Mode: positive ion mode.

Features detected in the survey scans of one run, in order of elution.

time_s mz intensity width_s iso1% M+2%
3 117.937 2.4e1 6 - -
6 143.961 1.9e1 4 - -
6 258.882 1.5e1 3 - -
8 186.955 3.0e1 6 - -
8 117.935 2.8e1 18 - -
10 112.959 1.3e1 7 - -
13 142.962 1.3e1 3 - -
13 139.964 1.3e1 6 - -
15 143.960 2.6e1 11 - -
18 107.949 1.2e1 4 - -
19 130.969 4.3e1 8 - -
19 186.957 2.8e1 10 - -
23 130.965 4.3e1 12 - -
23 143.962 1.4e1 5 - -
23 118.945 1.5e1 17 - -
25 145.935 2.8e1 4 - -
27 143.955 2.2e1 7 - -
30 139.962 1.4e1 7 - -
31 143.961 2.1e1 6 - -
32 118.943 1.5e1 8 - -
35 145.928 2.5e1 7 - -
36 128.953 3.7e1 6 - -
37 117.935 2.6e1 4 - -
38 118.941 1.4e1 5 - -
38 112.955 1.3e1 3 - -
39 114.074 1.4e1 6 - -
40 145.933 2.4e1 6 - -
42 296.945 6.5e1 3 - -
42 297.944 3.9e1 3 - -
42 203.970 2.3e1 5 - -
42 118.944 1.6e1 6 - -
43 701.789 7.5e1 2 - -
43 441.881 7.2e1 4 - -
43 555.856 6.8e1 4 - -
43 612.877 6.4e1 3 - -
43 498.906 6.1e1 3 - -
43 528.874 5.9e1 4 - -
43 703.777 5.9e1 3 - -
43 301.898 5.1e1 4 - -
43 298.944 4.3e1 3 - -
43 241.998 3.3e1 4 - -
43 149.952 2.7e1 4 - -
43 469.910 2.5e1 3 - -
43 724.861 1.6e1 3 - -
43 204.969 1.6e1 4 - -
43 687.811 1.5e1 3 - -
43 496.910 7.3e1 2 - -
43 525.903 7.2e1 4 - -
43 386.918 6.4e1 4 - -
43 450.905 6.1e1 4 - -
43 100.024 5.4e1 5 - -
43 446.830 5.1e1 4 - -
43 482.853 4.8e1 4 - -
43 483.848 4.6e1 3 - -
43 105.005 4.5e1 5 - -
43 115.990 4.2e1 3 - -
43 785.812 3.5e1 3 - -
43 583.889 3.4e1 3 - -
43 899.780 3.2e1 3 - -
43 784.826 3.0e1 3 - -
43 152.038 3.0e1 4 - -
43 367.878 2.7e1 3 - -
43 370.868 2.5e1 2 - -
43 245.869 2.3e1 5 - -
43 515.804 1.5e1 2 - -
44 256.942 7.2e1 4 - -
44 110.264 7.1e1 3 - -
44 244.868 6.0e1 4 - -
44 263.935 4.1e1 3 - -
44 754.860 3.9e1 3 - -
44 110.309 3.7e1 3 - -
44 123.041 3.0e1 4 - -
44 153.033 2.3e1 4 - -
44 354.930 2.1e1 3 - -
44 151.948 1.4e1 3 - -
44 556.855 6.0e1 4 - -
44 117.948 5.1e1 5 - -
44 558.846 5.1e1 4 - -
44 569.827 2.3e1 4 - -
48 464.731 6.9e1 2 - -
48 800.595 6.3e1 2 - -
50 304.147 4.7e1 3 - -
51 294.851 6.9e1 4 - -
51 120.066 5.1e1 4 - -
51 176.892 2.9e1 3 - -
52 131.051 5.4e1 4 - -
52 169.060 3.2e1 2 - -
52 205.068 2.9e1 4 - -
53 118.087 4.5e1 3 - -
53 159.051 6.1e1 3 - -
54 139.058 5.5e1 2 - -
54 166.915 2.9e1 3 - -
54 249.036 7.0e1 6 - -
55 427.096 4.7e1 3 - -
56 484.112 7.6e1 4 - -
56 265.017 5.6e1 9 - -
56 1027.370 3.9e1 2 - -
56 652.229 3.7e1 3 - -
56 414.053 2.2e1 3 - -
56 217.126 7.1e1 2 - -
